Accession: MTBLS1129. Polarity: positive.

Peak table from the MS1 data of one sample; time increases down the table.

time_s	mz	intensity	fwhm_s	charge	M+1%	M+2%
136	136.061	4.5e3	6	-	-	-
136	142.976	2.6e4	25	-	-	-
136	270.191	5.6e3	2	-	-	-
136	476.762	1.7e4	2	-	-	-
136	255.945	1.4e4	19	-	-	-
136	229.152	1.0e4	3	-	-	-
136	368.216	7.3e3	2	2	44	-
136	126.991	5.4e3	14	-	-	-
136	330.827	3.6e3	2	-	-	-
137	318.176	1.3e4	2	3	55	-
137	218.151	7.5e3	45	-	-	-
137	218.974	5.1e3	3	-	-	-
137	157.085	5.1e3	3	-	-	-
137	359.657	4.3e3	3	-	-	-
138	340.685	1.2e4	4	2	39	-
138	366.189	3.9e3	2	-	-	-
138	154.005	3.6e3	24	-	-	-
138	239.149	1.1e4	3	-	-	-
138	262.133	9.2e3	3	-	-	-
138	118.122	7.1e3	22	-	-	-
138	353.219	3.7e3	4	-	-	-
138	255.942	1.4e4	2	-	-	-
138	298.098	1.2e4	5	1	15	-
138	231.904	5.7e3	3	-	-	-
138	129.979	4.6e3	25	-	-	-
138	439.224	4.4e3	2	-	-	-
138	201.111	4.2e3	2	-	-	-
138	230.141	6.6e3	4	-	-	-
138	504.234	5.4e3	2	1	22	-
138	375.188	5.0e3	3	-	-	-
138	147.035	4.2e3	17	-	-	-
138	440.882	4.1e3	2	-	-	-
139	272.933	7.7e3	19	-	-	-
139	428.229	7.4e3	2	3	68	-
139	641.836	7.0e3	2	2	69	-
139	660.805	3.6e3	2	-	-	-
139	566.261	1.4e4	2	2	76	-
139	348.175	6.6e3	2	-	-	-
139	537.787	6.2e3	2	-	-	-
140	346.221	1.1e4	2	-	-	-
140	229.155	6.7e3	4	-	-	-
140	289.049	2.9e4	2	-	-	-
140	243.184	2.6e4	2	2	29	-
140	284.068	8.9e3	2	-	-	-
140	228.081	3.5e3	2	-	-	-
140	130.065	2.4e4	2	-	-	-
140	142.065	2.3e4	2	-	-	-
140	243.044	1.5e4	2	-	-	-
140	306.040	1.3e4	2	-	-	-
140	447.133	1.2e4	2	-	-	-
140	160.075	1.0e4	2	-	-	-
140	373.002	9.3e3	2	1	16	-
140	91.054	6.6e3	2	-	-	-
140	341.013	6.3e3	2	-	-	-
140	435.241	5.7e3	2	-	-	-
140	302.081	5.7e3	2	-	-	-
140	273.071	5.0e3	2	-	-	-
141	261.143	7.9e3	1	-	-	-
141	590.312	2.3e4	2	2	38	-
141	590.561	1.5e4	3	-	-	-
141	472.254	9.2e3	3	-	-	-
141	472.653	7.9e3	2	-	-	-
141	599.798	5.8e3	2	2	41	-
141	472.860	3.6e3	2	-	-	-
141	786.412	3.5e3	2	3	120	-
142	566.894	2.3e4	2	-	-	-
142	708.607	2.2e4	2	-	-	-
142	590.063	1.9e4	2	2	82	-
142	708.107	1.8e4	2	2	102	-
142	566.690	1.4e4	3	1	14	-
142	567.293	1.1e4	2	-	-	-
142	232.930	6.0e3	2	-	-	-
142	574.275	5.7e3	2	-	-	-
142	717.592	5.6e3	2	2	118	-
142	594.810	5.3e3	3	2	65	-
142	567.497	4.7e3	2	-	-	-
142	480.246	4.5e3	2	-	-	-
142	480.043	4.5e3	3	-	-	-
142	599.549	4.4e3	2	2	83	-
142	479.842	4.1e3	3	-	-	-
142	439.241	3.8e3	2	3	88	-
142	574.885	3.6e3	2	-	-	-
142	708.357	2.6e4	2	-	-	-
142	567.089	1.8e4	2	-	-	-
142	574.481	9.2e3	3	-	-	-
142	574.684	6.6e3	2	-	-	-
142	717.842	6.4e3	3	2	56	-
142	709.108	5.5e3	2	-	-	-
142	386.630	1.6e4	2	1	11	-
142	734.300	1.5e4	2	-	-	-
142	410.228	6.9e3	2	2	42	-
142	387.137	4.8e3	2	-	-	-
142	475.489	3.5e3	3	-	-	-
143	577.261	9.5e3	2	1	35	-
143	441.333	7.9e3	2	-	-	-
143	335.855	6.9e3	2	-	-	-
143	512.281	5.8e3	2	-	-	-
143	126.994	4.7e3	2	-	-	-
143	593.325	4.4e3	4	-	-	-
143	236.999	5.1e3	12	-	-	-
143	341.857	4.0e3	2	-	-	-
143	718.379	3.6e3	2	-	-	-
143	114.091	4.7e3	3	-	-	-
143	418.227	4.4e3	3	-	-	-
143	682.040	3.6e3	2	3	124	-
143	232.927	6.8e3	3	-	-	-
143	176.553	5.2e3	7	-	-	-
143	218.974	4.7e3	3	-	-	-
143	534.291	4.2e3	2	3	81	-
143	281.110	4.1e3	3	-	-	-
144	118.122	7.0e3	7	-	-	-
144	449.690	5.3e3	2	-	-	-
144	112.978	1.5e4	261	-	-	-
144	257.975	6.1e3	24	-	-	-
144	126.991	5.0e3	5	-	-	-
144	419.898	3.8e3	3	-	-	-
144	231.907	5.7e3	3	-	-	-
144	414.233	4.5e3	1	3	60	-
144	618.813	4.2e3	2	-	-	-
145	279.096	8.0e3	8	-	-	-
145	472.925	7.9e3	2	3	73	-
145	500.516	3.9e3	3	2	60	-
145	437.570	1.4e4	2	3	72	-
145	655.850	8.6e3	2	2	73	-
145	741.834	6.6e3	4	-	-	-
145	321.624	5.2e3	2	-	-	-
145	604.292	3.9e3	2	-	-	-
145	89.507	3.7e3	133	-	-	-
145	450.218	7.0e3	2	-	-	-
145	596.322	6.5e3	2	2	70	-
145	663.330	5.6e3	2	2	60	-
145	455.208	5.2e3	2	-	-	-
145	332.172	4.9e3	2	-	-	-
145	341.659	4.5e3	2	-	-	-
145	390.186	3.8e3	3	-	-	-
145	332.420	3.5e3	2	-	-	-
146	676.339	1.0e4	3	-	-	-
146	558.284	8.6e3	3	-	-	-
146	558.041	7.7e3	3	-	-	-
146	676.084	7.5e3	2	2	98	-
146	457.228	6.9e3	3	-	-	-
146	676.842	3.9e3	3	-	-	-
146	464.568	1.1e4	2	3	62	-
146	485.209	1.0e4	2	2	51	-
146	558.291	7.8e3	2	2	38	-
146	572.630	3.8e3	2	-	-	-
146	283.175	2.2e4	2	-	-	-
146	662.334	4.9e3	2	3	84	-
146	572.287	4.5e3	3	1	40	-
146	321.129	4.3e3	3	-	-	-
147	686.316	1.5e4	2	-	-	-
147	362.636	9.4e3	2	-	-	-
147	272.933	8.2e3	5	-	-	-
147	627.322	5.9e3	2	2	57	-
147	381.609	3.5e3	2	-	-	-
147	155.155	2.6e4	2	1	12	-
147	504.935	8.0e3	2	3	103	-
147	218.977	4.9e3	3	-	-	-
147	169.045	4.8e3	234	-	-	-
147	675.324	3.6e3	3	-	-	-
147	272.936	7.7e3	6	-	-	-
147	316.210	7.5e3	2	1	23	-
147	359.229	5.7e3	2	-	-	-
148	548.946	5.5e3	2	3	80	-
148	335.895	3.9e3	2	-	-	-
148	434.876	1.8e4	2	3	70	-
148	651.809	9.8e3	2	2	69	-
148	447.525	8.6e3	2	3	62	-
149	458.554	1.9e4	2	3	76	-
149	461.249	1.6e4	2	3	72	-
149	255.942	1.4e4	6	-	-	-
149	687.319	8.4e3	3	2	68	-
149	471.206	8.3e3	2	3	64	-
149	691.369	7.2e3	2	2	77	-
149	454.727	5.3e3	2	-	-	-
149	353.653	3.9e3	3	-	-	-
149	473.899	5.4e3	2	3	90	-
149	301.119	6.4e3	4	-	-	-
149	384.774	1.0e4	1	2	45	-
149	715.834	8.3e3	1	2	76	-
149	368.159	3.7e3	2	-	-	-
150	174.022	1.1e4	2	-	-	-
150	505.264	6.8e3	3	-	-	-
150	507.591	5.4e3	3	3	80	-
150	400.170	4.7e3	2	-	-	-
150	407.151	3.7e3	2	-	-	-
150	760.884	2.7e4	3	2	83	-
150	779.854	1.3e4	3	2	76	-
150	771.870	9.0e3	3	2	83	-
150	532.889	8.2e3	3	-	-	-
150	514.918	7.9e3	3	3	92	-
150	399.922	5.8e3	2	-	-	-
150	222.150	4.6e3	2	-	-	-
150	465.235	2.5e4	2	1	22	-
151	451.750	1.1e4	2	2	42	-
151	344.181	7.3e3	2	-	-	-
151	126.990	5.4e3	3	-	-	-
151	314.154	4.1e3	2	-	-	-
151	198.940	2.2e4	1	-	-	-
151	188.920	1.8e4	1	-	-	-
